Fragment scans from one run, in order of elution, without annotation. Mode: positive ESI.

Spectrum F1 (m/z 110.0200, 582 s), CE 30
Mass: 61.0677,66.1354,67.8733,89.1583,96.2137,97.4256
int: 13,13,100,13,14,55

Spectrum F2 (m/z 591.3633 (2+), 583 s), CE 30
Mass: 87.0464,89.0558,89.0620,117.0571,133.0885,177.1122,205.1075,221.1386,251.6653,343.1656,344.1689,466.2331,568.8540,582.8522
int: 8,14,40,6,33,14,5,6,4,100,10,6,7,8

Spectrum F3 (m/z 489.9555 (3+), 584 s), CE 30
Mass: 102.0675,103.0390,109.0572,124.0808,129.0546,131.0703,133.0859,153.0835,155.0993,175.0967,177.1123,199.1252,221.1389,243.1713
int: 27,31,27,18,39,39,100,24,16,26,49,19,23,27

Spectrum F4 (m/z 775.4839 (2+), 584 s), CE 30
Mass: 117.0909,131.0703,133.0859,177.1123,199.1253,207.6387,221.1387,229.6519,243.1517,251.6649,273.6780,766.9718,767.4733,775.4855
int: 9,8,100,42,8,8,20,15,7,13,10,45,32,91

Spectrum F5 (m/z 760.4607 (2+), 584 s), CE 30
Mass: 117.0910,131.0700,133.0858,147.0650,177.1121,191.0911,221.1384,229.6516,251.6645,742.9425,743.4460,751.9479,752.4502,760.4622
int: 13,16,100,14,40,10,18,10,11,16,12,25,22,88

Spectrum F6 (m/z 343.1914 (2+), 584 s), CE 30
Mass: 67.8786,89.0597,110.0362,110.5380,133.0859,193.0494,195.1225,229.1072,229.6088,237.0762,281.1020,325.1277,369.1562,457.2078
int: 17,54,100,15,15,18,25,78,15,19,40,42,18,13

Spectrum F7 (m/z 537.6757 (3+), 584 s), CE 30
Mass: 117.0545,124.0806,131.0699,133.0858,155.0991,177.1121,199.1252,221.1385,229.6521,243.1517,251.6644,273.6776,511.9848,526.3260
int: 8,12,8,100,9,51,18,30,13,12,13,8,7,9

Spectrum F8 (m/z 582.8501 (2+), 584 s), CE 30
Mass: 87.0442,89.0597,102.0674,117.0546,117.0910,131.0704,133.0858,177.1122,199.1253,205.1073,221.1385,229.6516,243.1512,243.6501
int: 22,100,8,13,7,5,65,25,8,10,16,6,6,5

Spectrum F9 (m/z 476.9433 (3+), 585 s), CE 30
Mass: 102.0676,103.0390,103.0753,124.0805,131.0703,133.0860,146.0935,147.0653,155.0983,177.1122,199.1254,221.1385,235.1177,265.0706
int: 23,100,12,13,19,93,10,11,11,44,18,17,9,13

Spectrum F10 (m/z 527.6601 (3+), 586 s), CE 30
Mass: 124.0807,129.0546,131.0703,133.0859,147.0653,155.0991,177.1123,199.1254,221.1387,229.6520,243.1514,510.3078,515.9839,516.3156
int: 11,8,16,100,13,8,46,13,25,9,10,11,9,9

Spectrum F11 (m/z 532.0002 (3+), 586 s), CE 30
Mass: 124.0806,131.0702,133.0859,146.0938,155.0989,177.1122,199.1251,207.6387,221.1386,229.6522,243.1518,251.6647,265.1647,775.4863
int: 12,8,100,6,12,50,17,7,33,12,14,11,9,6

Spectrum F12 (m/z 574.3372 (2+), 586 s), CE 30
Mass: 80.0547,87.0441,89.0597,102.0675,117.0545,117.0906,124.0801,131.0699,133.0858,155.0986,177.1122,199.1253,221.1383,243.1519
int: 18,29,100,16,21,6,7,7,75,13,41,20,22,8

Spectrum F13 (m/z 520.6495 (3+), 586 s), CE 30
Mass: 124.0806,131.0701,133.0858,146.0938,155.0990,164.1043,168.1069,175.0965,177.1121,199.1252,199.6269,221.1385,243.1517,283.1749
int: 17,7,100,11,18,7,5,5,57,24,5,26,6,6

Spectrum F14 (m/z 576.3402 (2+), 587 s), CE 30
Mass: 87.0442,89.0597,102.0674,103.0389,117.0546,117.0909,131.0701,133.0858,177.1122,205.1076,221.1387,553.8281,567.8278,576.3411
int: 56,100,9,60,34,7,11,67,27,9,10,13,10,36

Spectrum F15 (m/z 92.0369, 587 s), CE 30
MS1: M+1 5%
Mass: 52.0189,67.8889,67.8928,89.0021
int: 64,100,29,47

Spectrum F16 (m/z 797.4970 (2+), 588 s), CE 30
Mass: 117.0910,124.0806,131.0703,133.0859,175.0968,177.1122,221.1389,229.6519,251.6648,273.6781,788.9855,789.4865,789.9865,797.4982
int: 9,7,8,100,6,40,14,9,10,7,36,25,6,77

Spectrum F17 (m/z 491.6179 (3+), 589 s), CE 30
Mass: 102.0676,103.0389,103.0753,124.0809,131.0702,133.0858,146.0937,147.0653,155.0986,175.0963,177.1122,199.1254,221.1388,235.1176
int: 22,96,12,18,21,100,16,12,10,12,41,15,26,11

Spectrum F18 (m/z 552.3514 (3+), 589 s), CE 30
Mass: 124.0806,133.0858,155.0990,177.1121,199.1253,207.6385,221.1385,229.6518,243.1517,251.6646,265.1642,273.6778,541.3358,547.0114
int: 14,100,9,49,19,8,29,13,13,10,9,9,7,9

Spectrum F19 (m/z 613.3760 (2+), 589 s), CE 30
Mass: 87.0441,89.0597,102.0675,117.0545,117.0909,133.0858,177.1121,205.1070,221.1384,229.6516,251.6644,590.8668,604.8638,613.3779
int: 22,100,9,13,8,72,26,12,13,7,8,15,18,35

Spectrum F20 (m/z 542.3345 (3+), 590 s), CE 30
Mass: 124.0805,129.0546,131.0702,133.0859,147.0652,175.0967,177.1122,199.1252,221.1386,229.6519,243.1513,524.9812,530.6569,530.9900
int: 10,10,14,100,12,11,49,15,26,10,12,12,13,14

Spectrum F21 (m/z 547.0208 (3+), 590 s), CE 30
Mass: 117.0910,124.0807,131.0703,133.0858,155.0990,177.1121,199.1251,207.6388,221.1386,229.6518,243.1515,251.6647,265.1648,797.5021
int: 7,10,8,100,11,50,20,6,33,11,15,10,9,7

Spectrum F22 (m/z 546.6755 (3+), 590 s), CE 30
Mass: 124.0806,131.0701,133.0858,155.0991,177.1121,199.1252,207.6385,221.1386,229.6520,243.1514,251.6649,265.1644,273.6776,283.1750
int: 13,7,100,12,50,20,8,34,11,14,10,9,7,7

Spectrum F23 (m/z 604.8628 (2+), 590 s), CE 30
Mass: 87.0442,89.0598,102.0674,117.0546,117.0910,131.0703,133.0859,177.1121,199.1253,205.1073,221.1385,229.6512,243.1517,265.6625
int: 26,100,7,18,8,7,69,29,7,11,18,6,7,5

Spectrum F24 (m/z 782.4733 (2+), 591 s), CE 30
Mass: 117.0910,131.0704,133.0859,147.0653,175.0974,177.1123,193.0495,221.1389,229.6517,237.0761,251.6646,773.9617,774.4632,782.4753
int: 8,11,84,8,7,27,6,12,7,13,9,32,18,100

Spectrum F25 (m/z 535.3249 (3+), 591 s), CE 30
Mass: 117.0910,124.0807,131.0703,133.0859,146.0938,155.0992,164.1045,168.1066,175.0965,177.1122,199.1254,221.1387,243.1518,283.1755
int: 6,20,7,100,11,20,8,6,5,59,26,27,9,7

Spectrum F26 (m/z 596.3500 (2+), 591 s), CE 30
Mass: 87.0442,89.0598,102.0675,117.0547,117.0909,124.0809,131.0702,133.0859,155.0991,177.1121,199.1253,221.1388,243.1520,283.1745
int: 32,100,16,12,6,7,7,79,7,45,20,23,7,5

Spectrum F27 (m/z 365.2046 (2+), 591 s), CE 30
Mass: 88.0232,89.0597,110.0362,133.0858,193.0496,195.1228,229.1075,237.0755,251.1203,251.6223,281.1019,325.1282,348.1781,369.1542
int: 12,36,100,14,20,14,11,12,57,13,23,28,13,23

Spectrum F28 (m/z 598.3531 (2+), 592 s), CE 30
Mass: 87.0441,89.0598,102.0675,103.0389,117.0545,117.0911,131.0702,133.0858,177.1120,205.1072,221.1390,575.8433,589.8412,598.3549
int: 54,100,7,68,35,7,12,67,27,11,8,10,12,48

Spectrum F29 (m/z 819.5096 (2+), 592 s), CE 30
Mass: 117.0910,124.0807,131.0703,133.0859,155.0988,177.1122,199.1251,221.1385,229.6519,251.6644,810.9985,811.4995,812.0015,819.5125
int: 8,8,8,100,5,34,6,11,6,9,24,20,8,49

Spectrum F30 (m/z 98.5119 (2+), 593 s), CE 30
Mass: 53.0393,57.9355,69.8529,70.0656,71.0497,72.9377,79.0547,81.0701,85.3631,87.0041,90.9472,98.5123,113.9635,131.9743
int: 8,13,9,15,9,18,34,100,7,20,8,7,12,9

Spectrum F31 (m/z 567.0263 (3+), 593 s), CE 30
Mass: 124.0806,133.0859,155.0992,177.1122,199.1253,207.6389,221.1387,229.6519,243.1517,251.6649,273.6784,555.6768,561.3524,561.6857
int: 11,100,10,51,19,8,31,14,14,13,9,10,14,8

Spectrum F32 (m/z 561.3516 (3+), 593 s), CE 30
Mass: 124.0807,131.0703,133.0859,155.0993,177.1122,199.1255,221.1387,229.6519,243.1519,251.6653,273.6778,810.9974,819.5129,820.0139
int: 13,8,100,10,54,19,32,13,14,11,10,9,15,8

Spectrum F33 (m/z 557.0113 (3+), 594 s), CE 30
Mass: 124.0808,129.0547,131.0703,133.0859,147.0651,155.0991,177.1122,199.1252,221.1387,229.6518,243.1515,251.6652,545.3342,545.6649
int: 11,9,15,100,12,10,47,13,26,9,11,10,10,10

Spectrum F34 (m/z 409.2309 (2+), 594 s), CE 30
Mass: 68.0549,73.0289,80.0548,87.0442,89.0598,117.0548,133.0859,149.0235,177.1121,193.0495,194.0532,221.1376,237.0760,591.3582
int: 10,10,7,9,62,17,34,30,11,100,10,7,22,8

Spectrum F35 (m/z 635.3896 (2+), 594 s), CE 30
Mass: 89.0598,102.0675,117.0546,117.0909,131.0700,133.0859,177.1123,205.1071,221.1386,251.6648,612.8799,626.8773,627.3815,635.3910
int: 100,7,11,8,7,75,28,12,11,7,15,16,7,47

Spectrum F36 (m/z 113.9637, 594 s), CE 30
Mass: 57.6867,67.0046,67.8633,97.4234
int: 12,11,100,57

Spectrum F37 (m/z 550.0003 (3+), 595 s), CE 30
Mass: 117.0912,124.0807,131.0702,133.0859,146.0938,155.0992,164.1046,168.1069,177.1123,199.1253,221.1387,221.6406,243.1514,283.1760
int: 5,21,7,100,10,19,10,5,61,31,27,5,8,7

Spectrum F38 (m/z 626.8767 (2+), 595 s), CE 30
Mass: 87.0442,89.0597,117.0544,117.0911,133.0858,177.1120,199.1255,205.1070,221.1384,229.1549,229.6518,243.1523,272.1760,300.1701
int: 24,100,13,9,79,31,7,14,18,26,8,7,11,8

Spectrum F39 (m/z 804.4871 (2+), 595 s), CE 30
Mass: 113.0594,117.0909,131.0704,133.0858,147.0651,175.0963,177.1120,199.1256,221.1382,251.6652,273.6777,795.9744,796.4761,804.4878
int: 7,10,13,78,9,7,30,7,11,9,6,31,26,100

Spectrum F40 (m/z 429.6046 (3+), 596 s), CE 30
Mass: 89.0597,97.4265,102.0675,103.0753,117.0544,117.0906,124.0809,133.0858,177.1121,199.1257,221.1387,229.6523,243.6501,304.1170
int: 100,11,20,8,39,6,7,75,25,9,27,6,8,20

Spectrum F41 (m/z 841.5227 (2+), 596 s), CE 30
Mass: 117.0912,124.0807,131.0704,133.0860,175.0965,177.1122,221.1391,229.6522,251.6653,273.6784,833.0121,833.5122,834.0200,841.5251
int: 10,8,9,100,8,39,17,8,10,10,38,40,8,87

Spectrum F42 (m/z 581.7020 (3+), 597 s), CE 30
Mass: 124.0808,133.0860,155.0991,177.1123,199.1255,207.6390,221.1388,229.6522,243.1516,251.6654,265.1649,273.6777,576.0285,576.3622
int: 12,100,11,50,18,8,28,15,15,14,8,11,14,12

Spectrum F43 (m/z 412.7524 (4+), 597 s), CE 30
Mass: 117.0548,117.0907,124.0807,131.0703,133.0860,134.0900,146.0943,155.0994,155.6012,177.1123,193.0502,199.1253,221.1386,283.1754
int: 12,5,22,8,100,4,10,13,4,38,4,13,11,7

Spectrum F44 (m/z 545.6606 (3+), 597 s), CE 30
Mass: 117.0910,124.0806,129.0546,131.0702,133.0858,146.0938,155.0990,175.0965,177.1122,199.1252,221.1386,243.1517,265.1647,529.3604
int: 12,13,9,14,100,8,12,9,48,18,27,10,7,6

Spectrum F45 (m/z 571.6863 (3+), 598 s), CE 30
Mass: 124.0807,129.0546,131.0702,133.0858,147.0653,155.0991,177.1122,199.1251,221.1386,243.1512,251.6647,554.3339,560.0094,560.3410
int: 13,10,14,100,13,10,48,12,19,10,9,9,15,13

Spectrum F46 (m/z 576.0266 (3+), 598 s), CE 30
Mass: 124.0806,131.0701,133.0858,146.0937,155.0989,177.1122,199.1253,207.6386,221.1386,229.6518,243.1514,251.6647,265.1643,273.6779
int: 12,8,100,6,12,50,19,7,32,13,14,11,10,7

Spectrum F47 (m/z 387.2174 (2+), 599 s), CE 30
Mass: 88.0232,89.0597,110.0362,110.5379,133.0859,193.0497,237.0757,251.1203,273.1331,273.6349,281.1021,295.1462,325.1285,369.1548
int: 13,38,100,11,14,16,10,10,36,12,17,19,19,16

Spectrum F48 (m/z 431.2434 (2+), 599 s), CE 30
Mass: 73.0289,87.0442,89.0597,110.0362,133.0858,149.0234,177.1120,193.0495,194.0528,237.0757,281.1015,608.3849,635.3849,652.4114
int: 4,6,40,4,22,31,7,100,8,33,3,3,6,7

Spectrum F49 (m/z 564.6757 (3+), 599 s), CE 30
Mass: 117.0910,124.0807,131.0702,133.0858,146.0938,155.0991,164.1044,168.1068,177.1122,199.1252,221.1386,243.1516,265.1646,283.1753
int: 6,18,7,100,12,19,9,7,64,28,29,10,5,6

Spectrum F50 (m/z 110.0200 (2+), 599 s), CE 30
Mass: 63.1983,68.2779,81.6374,86.7720,97.4233,130.1190,182.4227
int: 23,100,27,24,71,25,27

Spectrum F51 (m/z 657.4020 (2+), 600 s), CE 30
Mass: 117.0547,117.0911,133.0859,177.1122,205.1073,221.1385,229.6520,243.6496,251.6650,265.6622,634.8930,648.8910,649.3925,657.4042
int: 18,13,100,36,20,17,13,12,12,12,17,33,16,95

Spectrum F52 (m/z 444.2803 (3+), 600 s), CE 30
Mass: 102.0675,117.0546,117.0908,124.0806,133.0860,155.0993,177.1122,193.0496,199.1254,205.1075,221.1386,243.1522,423.5996,423.9328
int: 19,20,9,13,100,10,47,22,13,12,32,13,10,11

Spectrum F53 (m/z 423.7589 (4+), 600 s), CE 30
Mass: 124.0806,133.0859,134.0888,146.0937,149.0235,155.0992,177.1122,193.0495,194.0528,199.1255,221.1388,237.0758,238.0791,283.1764
int: 23,100,8,12,21,15,50,42,15,14,16,37,20,8

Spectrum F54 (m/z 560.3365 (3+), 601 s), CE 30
Mass: 117.0911,124.0806,129.0547,131.0701,133.0859,146.0937,147.0652,155.0991,175.0964,177.1121,199.1252,221.1384,243.1517,265.1649
int: 8,14,8,12,100,9,7,10,9,47,22,31,14,8

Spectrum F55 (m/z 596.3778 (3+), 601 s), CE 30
Mass: 124.0806,133.0858,155.0990,177.1121,199.1254,221.1386,229.6518,243.1516,251.6647,265.1651,273.6780,585.0273,590.7027,591.0367
int: 13,100,11,52,17,31,15,14,14,10,10,13,22,18

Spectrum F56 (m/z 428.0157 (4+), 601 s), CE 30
Mass: 124.0807,131.0702,133.0858,134.0890,146.0936,155.0990,164.1045,168.1071,177.1121,199.1252,221.1382,243.1508,265.1644,283.1741
int: 24,6,100,6,11,18,5,7,58,19,25,7,6,9

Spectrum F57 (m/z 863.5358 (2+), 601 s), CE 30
Mass: 124.0802,131.0704,133.0858,175.0962,177.1122,199.1249,221.1385,229.6517,251.6642,273.6768,855.0217,855.5266,856.0228,863.5372
int: 7,8,92,6,40,6,16,12,14,5,31,37,9,100

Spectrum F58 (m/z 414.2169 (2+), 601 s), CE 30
Mass: 73.0290,87.0442,88.0234,89.0597,110.0363,133.0859,149.0234,177.1121,193.0495,194.0525,221.1385,237.0758,238.0793,281.1017
int: 4,10,4,66,12,36,37,11,78,7,3,100,11,3

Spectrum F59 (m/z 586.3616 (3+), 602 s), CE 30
Mass: 124.0807,131.0704,133.0859,147.0653,155.0992,177.1123,199.1255,221.1387,243.1517,251.6647,569.0085,574.6844,575.0183,586.3616
int: 11,15,100,12,10,47,16,23,10,11,9,15,14,10

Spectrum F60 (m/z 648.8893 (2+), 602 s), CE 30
Mass: 97.4252,102.0679,103.0389,117.0546,117.0909,131.0704,133.0860,161.0809,177.1122,199.1253,205.1075,221.1385,243.6492,251.6644
int: 13,14,14,76,14,12,100,9,49,13,12,28,13,7

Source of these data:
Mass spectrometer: Thermo Scientific Q Exactive Plus
